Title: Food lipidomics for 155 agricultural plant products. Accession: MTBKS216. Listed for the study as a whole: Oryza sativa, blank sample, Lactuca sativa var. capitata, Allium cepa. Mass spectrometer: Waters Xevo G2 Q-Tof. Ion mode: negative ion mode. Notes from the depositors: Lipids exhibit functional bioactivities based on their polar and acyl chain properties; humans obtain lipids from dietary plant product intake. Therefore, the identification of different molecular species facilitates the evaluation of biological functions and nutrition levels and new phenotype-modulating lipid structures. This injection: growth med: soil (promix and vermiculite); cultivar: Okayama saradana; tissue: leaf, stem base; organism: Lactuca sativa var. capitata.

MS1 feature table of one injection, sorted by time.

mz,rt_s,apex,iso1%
826.562,302,6.0e2,-
158.973,302,4.6e2,-
824.551,302,4.0e2,-
1007.510,302,3.7e2,-
893.649,302,3.5e2,-
199.805,302,1.9e2,-
1099.696,302,1.9e2,-
988.640,302,3.6e2,-
697.483,302,3.4e2,-
956.526,302,6.5e2,-
1044.702,302,4.1e2,-
900.668,302,3.7e2,-
981.527,302,3.1e2,-
793.588,302,2.8e2,-
973.509,302,2.6e2,-
848.600,302,1.7e2,-
1069.515,302,1.6e2,-
1005.495,303,5.0e2,57
1043.685,303,4.8e2,-
805.583,303,3.6e2,-
995.547,303,3.2e2,-
986.510,303,2.3e2,-
828.562,303,5.3e2,-
136.050,303,3.6e2,-
987.506,303,3.3e2,-
890.646,303,2.5e2,-
714.510,303,2.1e2,-
1002.550,303,2.1e2,-
734.570,303,1.7e2,-
1067.508,303,1.7e2,-
781.590,303,1.7e2,-
685.477,303,3.5e2,-
917.670,303,2.3e2,-
816.565,303,1.9e2,-
182.840,303,1.7e2,-
637.510,304,6.2e2,-
944.500,304,6.0e2,83
858.614,304,5.9e2,-
505.417,304,4.6e2,-
982.539,304,3.3e2,-
967.543,304,3.3e2,-
968.554,304,3.3e2,-
993.544,304,3.0e2,62
996.535,304,3.0e2,-
960.491,304,2.6e2,-
199.808,304,2.0e2,-
627.475,304,5.4e2,-
637.498,304,3.3e2,-
957.538,304,2.8e2,-
794.549,304,4.8e2,-
1044.682,304,2.6e2,-
752.348,304,2.2e2,-
754.330,304,1.6e2,-
999.528,304,4.2e2,-
733.568,304,2.8e2,-
828.676,304,2.6e2,-
1007.536,304,1.5e2,-
943.501,305,6.4e2,-
956.537,305,6.1e2,-
197.809,305,4.9e2,-
158.974,305,4.9e2,-
843.596,305,3.2e2,-
1013.560,305,2.8e2,-
988.508,305,2.4e2,-
928.631,305,1.9e2,-
947.500,305,1.6e2,-
830.593,305,6.9e2,-
875.656,305,6.3e2,-
841.573,305,3.4e2,-
987.520,305,2.8e2,-
961.494,305,2.6e2,-
887.647,305,1.8e2,-
854.597,305,1.7e2,-
836.635,305,6.7e2,-
952.521,305,6.6e2,-
951.517,305,5.1e2,-
982.528,305,4.6e2,-
815.562,305,3.3e2,-
820.575,305,1.8e2,-
860.628,305,4.4e2,-
946.517,305,3.9e2,-
1022.490,305,3.8e2,-
638.509,305,2.2e2,-
987.481,305,2.0e2,-
696.479,305,2.0e2,-
897.633,305,1.8e2,-
158.978,306,4.3e2,-
767.548,306,3.6e2,-
672.465,306,3.5e2,-
1001.525,306,2.4e2,-
137.016,306,2.0e2,-
830.581,306,5.6e2,-
597.455,306,3.5e2,-
973.533,306,3.4e2,-
894.560,306,1.7e2,-
822.576,306,3.0e2,-
1005.494,306,2.4e2,-
841.602,306,2.1e2,-
835.624,306,6.7e2,-
833.603,306,6.0e2,-
959.492,306,5.4e2,-
973.513,306,3.2e2,-
195.814,306,3.2e2,-
962.514,306,2.7e2,-
899.647,306,2.6e2,-
996.579,306,2.2e2,-
627.550,306,1.9e2,-
865.580,306,1.9e2,-
1008.517,306,1.7e2,-
845.647,307,6.6e2,-
859.628,307,6.3e2,-
960.507,307,3.9e2,-
697.485,307,3.8e2,-
669.458,307,3.0e2,-
162.838,307,2.7e2,-
870.666,307,2.4e2,-
984.524,307,1.9e2,-
1021.480,307,4.4e2,-
798.630,307,3.1e2,-
800.550,307,2.4e2,-
857.621,307,2.2e2,-
629.471,307,1.8e2,-
799.649,307,1.6e2,-
961.483,307,4.3e2,-
987.503,307,4.2e2,-
896.613,307,4.2e2,-
826.560,307,5.4e2,-
945.514,307,3.0e2,-
845.661,308,5.6e2,-
885.547,308,5.4e2,-
848.584,308,3.1e2,-
197.806,308,4.4e2,-
199.803,308,2.5e2,-
610.553,308,6.6e2,-
750.551,308,4.5e2,-
824.540,308,4.4e2,-
158.978,308,4.2e2,-
962.536,308,1.9e2,-
531.439,308,1.5e2,-
1021.498,309,5.2e2,-
741.602,309,1.8e2,-
1005.522,310,6.1e2,-
936.508,311,4.1e2,-
219.847,311,3.7e2,-
1593.117,311,3.6e2,-
1032.543,311,3.1e2,-
1015.525,311,1.5e2,-
195.810,312,5.3e2,-
982.522,312,5.2e2,-
937.278,312,4.6e2,-
974.532,312,1.8e2,-
724.611,313,4.5e2,-
935.523,313,4.5e2,-
992.492,313,4.3e2,-
939.002,313,3.0e2,197
199.807,313,2.4e2,-
932.522,313,1.8e2,-
1038.455,314,4.3e2,-
938.011,315,4.1e2,-
1034.558,315,2.5e2,-
1071.370,316,3.8e2,-
1079.391,316,3.7e2,-
961.524,316,3.7e2,-
823.594,316,2.4e2,-
1097.472,317,6.0e2,-
981.519,317,4.8e2,-
795.584,317,2.9e2,-
993.538,317,2.4e2,-
996.529,317,2.0e2,-
1003.552,318,5.6e2,-
957.524,318,5.5e2,-
1045.567,318,2.8e2,-
1058.579,318,2.1e2,54
1045.699,319,6.3e2,95
1006.534,319,5.2e2,65
962.529,319,3.7e2,-
322.712,319,2.5e2,-
1013.576,319,2.2e2,-
1003.668,320,3.5e2,-
882.640,320,1.6e2,-
883.533,320,4.4e2,-
1017.556,321,4.2e2,-
1011.558,321,4.0e2,-
320.717,321,3.4e2,-
830.571,321,1.5e2,-
1035.559,322,2.4e2,-
752.567,323,6.3e2,-
912.660,323,3.6e2,-
870.591,323,3.5e2,-
1037.597,323,1.9e2,-
159.980,323,1.5e2,-
884.633,324,5.4e2,-
863.655,324,4.0e2,-
810.628,324,2.5e2,-
1050.522,324,1.9e2,-
693.576,324,6.3e2,34
990.519,324,4.9e2,-
910.642,324,3.2e2,55
741.608,324,2.5e2,-
182.834,324,2.1e2,-
